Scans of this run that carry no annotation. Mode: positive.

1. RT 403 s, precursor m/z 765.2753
125.001 | 3
126.006 | 4
184.073 | 100
185.076 | 54
186.078 | 56
187.080 | 13
579.532 | 65
580.552 | 27
746.615 | 6
760.573 | 16
761.572 | 14
761.622 | 6
763.595 | 8

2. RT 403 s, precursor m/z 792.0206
184.074 | 89
185.077 | 3
605.564 | 7
606.518 | 4
606.548 | 100
611.559 | 4
733.622 | 22
760.584 | 16
761.578 | 21
782.564 | 4
792.024 | 4

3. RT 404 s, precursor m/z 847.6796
184.074 | 14
760.582 | 100

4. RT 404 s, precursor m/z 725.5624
119.085 | 2
129.055 | 2
133.102 | 2
203.179 | 6
204.182 | 3
266.283 | 5
267.288 | 4
269.226 | 3
270.228 | 3
279.267 | 5
280.273 | 4
361.274 | 87
362.277 | 100
364.260 | 57
365.263 | 47
438.295 | 3
439.298 | 3
484.280 | 6
485.284 | 9
583.505 | 5
584.509 | 56
707.516 | 8

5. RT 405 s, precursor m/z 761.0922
86.098 | 3
125.000 | 6
184.073 | 100
758.138 | 4

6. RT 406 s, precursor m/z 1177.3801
184.073 | 19
550.336 | 2
758.613 | 2
760.581 | 100
761.579 | 8
761.607 | 4
762.594 | 3
768.593 | 5
769.630 | 2
770.590 | 5
770.625 | 2
782.540 | 2
782.581 | 3
786.600 | 8
787.593 | 3
788.623 | 3
792.585 | 2
794.596 | 5
799.595 | 3
811.591 | 4
834.596 | 73
835.618 | 4
1177.363 | 34

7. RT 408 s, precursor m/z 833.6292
184.074 | 28
628.545 | 11
649.516 | 21
650.522 | 100
773.505 | 13
774.509 | 99
810.602 | 25
811.619 | 6
812.609 | 8
813.604 | 8
830.895 | 9

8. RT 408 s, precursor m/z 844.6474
184.073 | 25
786.597 | 100
810.597 | 3
811.595 | 2
834.597 | 2
835.604 | 3
836.621 | 3

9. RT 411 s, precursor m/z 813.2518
125.000 | 4
184.074 | 100
185.077 | 26
186.078 | 9
810.000 | 3

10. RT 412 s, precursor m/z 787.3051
86.099 | 3
125.001 | 7
184.074 | 100
185.076 | 6
784.072 | 3

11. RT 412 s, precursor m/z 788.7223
86.098 | 3
125.001 | 6
184.074 | 100
185.077 | 53
186.079 | 27
525.376 | 2
786.075 | 14

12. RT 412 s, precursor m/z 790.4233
125.000 | 6
184.073 | 100
185.076 | 38
186.079 | 28
187.075 | 5
525.375 | 2
605.521 | 3
605.552 | 8
774.560 | 2
774.597 | 7
775.602 | 14
776.613 | 11
786.609 | 12
787.585 | 8
787.612 | 14
787.658 | 3
788.601 | 37

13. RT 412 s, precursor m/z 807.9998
184.074 | 56
185.077 | 4
786.601 | 100
787.603 | 95
788.609 | 3

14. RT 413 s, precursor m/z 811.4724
86.098 | 2
125.000 | 4
184.074 | 100
185.077 | 12
808.995 | 3

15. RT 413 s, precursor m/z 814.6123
184.073 | 15
185.076 | 4
186.077 | 4
187.083 | 1
629.529 | 1
811.613 | 1
814.614 | 100

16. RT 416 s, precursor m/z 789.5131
125.000 | 3
184.074 | 100
185.077 | 36
186.078 | 23
187.081 | 2
774.597 | 13
786.599 | 14
787.074 | 4

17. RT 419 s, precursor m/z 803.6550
184.074 | 28
185.077 | 1
387.291 | 1
388.292 | 1
413.267 | 1
437.309 | 1
451.334 | 2
662.567 | 1
743.572 | 3
744.576 | 1
745.591 | 13
774.591 | 1
785.644 | 3
786.596 | 16
786.654 | 1
787.616 | 1
796.582 | 1
797.594 | 1
803.655 | 100

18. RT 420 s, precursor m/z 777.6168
184.073 | 100
185.076 | 30
186.080 | 17
341.304 | 8
359.254 | 17
360.260 | 21
361.273 | 7
362.276 | 16
387.288 | 31
388.292 | 31
390.277 | 16
391.279 | 16
418.306 | 12
419.313 | 13
627.525 | 18
628.526 | 14
636.542 | 53
719.577 | 15
746.593 | 9
750.572 | 6
759.558 | 19
766.569 | 8
768.539 | 19
768.580 | 7
769.560 | 24
774.621 | 5
775.102 | 6
775.597 | 10

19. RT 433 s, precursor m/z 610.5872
59.064 | 18
266.996 | 8
281.053 | 3
312.266 | 4
338.265 | 6
339.284 | 18
355.063 | 4
355.078 | 7
534.523 | 21
574.504 | 7
575.481 | 34
575.498 | 13
575.516 | 7
610.586 | 100

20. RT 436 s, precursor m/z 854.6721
184.073 | 10
796.614 | 100
854.673 | 11

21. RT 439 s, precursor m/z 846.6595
184.073 | 25
788.613 | 100

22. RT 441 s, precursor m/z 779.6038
294.315 | 3
307.301 | 4
308.303 | 3
361.274 | 19
362.276 | 19
387.289 | 87
388.293 | 100
392.293 | 45
393.296 | 36
418.309 | 12
419.311 | 12
510.301 | 5
511.300 | 7
637.551 | 6
638.557 | 67
761.566 | 7
777.091 | 3

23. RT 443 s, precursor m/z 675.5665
59.063 | 21
59.071 | 3
184.073 | 20
675.567 | 100

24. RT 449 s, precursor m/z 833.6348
184.073 | 56
185.078 | 11
186.078 | 6
649.513 | 4
650.584 | 57
746.597 | 4
746.635 | 9
774.573 | 100
774.673 | 5
775.656 | 39
795.631 | 7
831.105 | 3

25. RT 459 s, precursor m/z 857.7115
184.072 | 23
799.616 | 5
799.666 | 100
840.675 | 3
857.713 | 23

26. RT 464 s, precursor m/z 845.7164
184.074 | 20
787.664 | 100
845.718 | 16

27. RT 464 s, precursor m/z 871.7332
184.074 | 17
811.661 | 2
813.680 | 100
871.736 | 11

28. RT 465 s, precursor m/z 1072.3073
223.057 | 1
266.998 | 2
280.154 | 1
281.049 | 4
295.098 | 1
297.085 | 1
299.059 | 1
341.021 | 3
355.069 | 18
355.132 | 1
359.023 | 1
359.040 | 1
371.101 | 14
429.088 | 13
429.278 | 1
445.115 | 7
503.105 | 4
503.132 | 1
519.148 | 3
577.133 | 1
663.455 | 3
664.445 | 1
680.486 | 1
787.650 | 2
788.698 | 1
799.191 | 1
814.671 | 1
820.143 | 1
1021.256 | 2
1037.260 | 6
1037.317 | 6
1072.302 | 100

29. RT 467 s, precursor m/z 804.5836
124.997 | 1
184.074 | 8
185.074 | 1
335.331 | 1
385.275 | 23
413.267 | 5
414.267 | 4
414.280 | 2
420.328 | 11
508.284 | 2
621.494 | 1
637.651 | 1
663.566 | 10
745.504 | 2
746.600 | 2
760.602 | 1
786.595 | 1
786.670 | 1
788.698 | 3
793.637 | 1
793.658 | 4
794.681 | 3
802.017 | 1
802.122 | 1
804.584 | 100

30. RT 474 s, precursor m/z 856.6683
184.073 | 13
186.079 | 1
385.275 | 2
472.350 | 4
620.445 | 1
715.602 | 2
761.506 | 3
776.615 | 1
794.541 | 2
796.541 | 2
796.667 | 4
796.706 | 1
797.640 | 2
798.640 | 4
813.677 | 1
814.669 | 1
814.694 | 2
826.630 | 2
832.679 | 2
835.657 | 11
836.312 | 2
836.624 | 1
836.663 | 5
839.576 | 2
856.674 | 100

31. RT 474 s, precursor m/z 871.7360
184.073 | 15
811.660 | 4
813.681 | 100
871.730 | 13

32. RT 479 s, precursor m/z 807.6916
184.073 | 5
185.078 | 1
361.267 | 1
362.287 | 1
446.330 | 1
447.345 | 1
594.614 | 1
600.614 | 1
602.500 | 1
624.624 | 7
666.584 | 1
747.464 | 1
748.495 | 1
748.614 | 19
804.984 | 1
807.683 | 100

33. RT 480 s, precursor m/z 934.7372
184.073 | 6
874.461 | 3
876.681 | 100
899.730 | 3
934.733 | 20

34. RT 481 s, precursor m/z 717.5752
122.083 | 1
184.067 | 1
184.081 | 3
264.268 | 1
313.276 | 3
339.286 | 5
411.313 | 4
420.312 | 9
516.313 | 1
542.295 | 1
542.331 | 2
601.415 | 1
617.485 | 1
617.525 | 1
657.442 | 3
700.375 | 1
717.579 | 100

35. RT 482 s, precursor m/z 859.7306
184.074 | 27
783.684 | 2
801.681 | 100
859.733 | 29

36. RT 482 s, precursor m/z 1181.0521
313.274 | 31
339.288 | 31
340.285 | 3
369.352 | 22
542.463 | 2
551.501 | 82
569.440 | 5
569.504 | 4
577.515 | 88
586.541 | 22
595.535 | 7
604.532 | 7
612.554 | 100
617.513 | 6
618.513 | 6
638.567 | 3
639.565 | 6
640.575 | 14
789.606 | 4
801.680 | 4
802.671 | 7
802.698 | 12
831.659 | 3
883.642 | 5
883.701 | 5
1163.844 | 8
1181.034 | 31

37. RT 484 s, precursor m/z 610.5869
221.098 | 14
236.234 | 5
254.258 | 10
264.271 | 10
267.003 | 10
281.062 | 37
355.068 | 100
400.993 | 12
512.196 | 21

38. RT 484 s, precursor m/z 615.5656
313.272 | 5
314.275 | 12
315.283 | 11
316.280 | 11
339.294 | 3
340.289 | 12
340.324 | 3
341.297 | 16
342.299 | 6
578.520 | 7
579.519 | 16
580.526 | 100
598.538 | 5
615.574 | 15

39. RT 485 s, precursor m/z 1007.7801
413.265 | 68
617.509 | 100
1007.784 | 49

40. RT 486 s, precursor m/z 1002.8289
149.023 | 9
167.037 | 4
261.150 | 2
279.159 | 6
313.274 | 6
339.288 | 4
391.285 | 100
408.309 | 2
577.519 | 67
595.521 | 4
612.554 | 45
644.532 | 2
660.652 | 2
984.754 | 3
1002.823 | 20

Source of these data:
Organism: Homo sapiens
Material: plasma
Clinical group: metabolic syndrome
Time: visit 4
Study: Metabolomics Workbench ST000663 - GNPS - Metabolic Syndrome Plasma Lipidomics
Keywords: Metabolomics Workbench, ST000663, MS analysis
